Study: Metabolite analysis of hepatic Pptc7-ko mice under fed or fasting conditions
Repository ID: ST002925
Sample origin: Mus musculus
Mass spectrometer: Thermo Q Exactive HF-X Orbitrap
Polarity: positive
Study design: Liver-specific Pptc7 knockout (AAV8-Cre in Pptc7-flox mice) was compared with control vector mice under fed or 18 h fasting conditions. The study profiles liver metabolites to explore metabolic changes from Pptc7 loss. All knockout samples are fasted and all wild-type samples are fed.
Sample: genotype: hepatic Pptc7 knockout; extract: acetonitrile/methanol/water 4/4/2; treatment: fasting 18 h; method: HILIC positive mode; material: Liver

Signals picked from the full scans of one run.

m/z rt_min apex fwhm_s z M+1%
139.914 5.71 2.0e6 215 - -
645.239 5.71 4.3e5 53 - -
750.518 5.71 4.3e5 47 - -
309.869 5.71 3.1e5 181 - -
438.378 5.72 3.9e5 274 - -
665.459 5.73 3.2e6 221 - -
708.510 5.73 1.7e6 144 1 53
681.482 5.73 1.4e6 218 - -
607.390 5.73 8.0e5 111 - -
695.498 5.73 5.6e5 132 - -
260.221 5.80 3.2e5 17 - -
277.140 5.81 4.5e5 17 - -
148.025 5.84 3.6e5 17 - -
250.079 5.85 5.0e5 25 - -
891.545 5.86 3.1e5 22 - -
228.097 5.88 9.7e5 26 1 14
561.265 5.91 6.0e5 63 - -
775.536 5.91 5.4e5 70 - -
890.542 5.91 4.1e5 24 - -
777.513 5.91 3.9e5 116 - -
166.097 5.94 5.3e5 3 - -
499.291 5.96 7.2e5 65 - -
446.398 5.96 4.3e5 17 - -
290.251 5.98 1.7e6 16 1 11
178.134 5.98 1.0e6 18 1 13
200.164 6.00 2.5e6 17 1 13
123.941 6.00 1.5e6 118 - -
104.107 6.00 1.5e6 101 - -
374.362 6.01 1.1e6 17 1 25
666.462 6.01 5.7e5 145 - -
164.967 6.01 4.3e5 244 - -
446.253 6.01 4.0e5 139 - -
682.485 6.01 3.8e5 74 - -
608.393 6.01 3.2e5 147 - -
301.194 6.05 3.5e5 19 - -
107.967 6.06 1.6e6 24 - -
71.061 6.06 8.1e5 257 - -
170.048 6.08 1.9e6 16 1 5
554.254 6.08 7.6e5 66 - -
192.030 6.08 4.0e5 15 - -
776.555 6.08 3.5e5 20 1 37
360.347 6.08 3.4e5 17 - -
194.084 6.09 8.5e5 53 - -
166.097 6.13 4.7e5 8 - -
148.060 6.17 7.0e5 187 - -
174.185 6.18 2.5e6 19 1 11
112.087 6.18 1.6e6 28 - -
462.266 6.21 4.0e6 68 1 30
533.325 6.21 3.6e6 72 - -
498.287 6.21 2.3e6 71 - -
748.526 6.21 9.8e5 26 - -
752.559 6.21 3.0e5 28 - -
142.122 6.24 6.1e5 273 - -
104.107 6.28 1.7e6 11 - -
171.149 6.29 1.5e6 23 1 12
120.966 6.29 8.5e5 156 - -
123.055 6.31 2.4e6 9 - -
138.102 6.31 6.7e5 72 - -
749.530 6.31 4.5e5 20 - -
346.331 6.32 4.0e6 16 1 23
144.077 6.33 3.6e5 25 - -
194.154 6.35 1.1e6 17 - -
202.366 6.35 5.8e5 9 - -
123.055 6.39 2.1e6 38 - -
534.328 6.39 1.2e6 57 1 16
307.147 6.39 7.4e5 15 - -
206.157 6.39 4.1e5 12 - -
680.479 6.40 2.9e6 218 - -
724.527 6.40 1.0e6 18 1 42
102.092 6.41 3.5e6 27 - -
448.414 6.42 4.1e5 14 1 45
123.117 6.42 3.5e5 26 - -
432.383 6.43 6.0e5 20 1 31
812.517 6.45 1.6e6 19 1 51
815.537 6.45 6.0e5 17 - -
649.518 6.45 5.3e5 17 - -
390.357 6.45 3.8e5 17 - -
795.568 6.45 3.8e5 21 - -
188.164 6.46 1.9e6 26 1 14
332.315 6.46 1.7e6 15 1 22
104.107 6.50 1.4e6 6 - -
132.048 6.52 1.4e6 14 - -
814.533 6.52 1.4e6 21 - -
794.562 6.52 1.3e6 20 - -
651.534 6.52 5.9e5 15 - -
202.886 6.53 3.9e5 8 - -
201.478 6.53 3.8e5 7 - -
104.107 6.54 1.6e6 4 - -
125.090 6.56 3.1e5 279 - -
261.163 6.57 1.7e6 14 1 14
793.555 6.58 3.6e6 20 - -
172.079 6.58 3.1e6 12 1 9
788.518 6.58 2.4e6 25 1 48
625.518 6.58 7.3e5 18 1 48
810.501 6.58 4.2e5 25 - -
247.093 6.59 3.6e5 39 - -
162.149 6.61 9.5e5 18 - -
156.084 6.65 3.4e5 20 - -
177.138 6.67 9.6e5 71 - -
284.098 6.67 4.7e5 30 - -
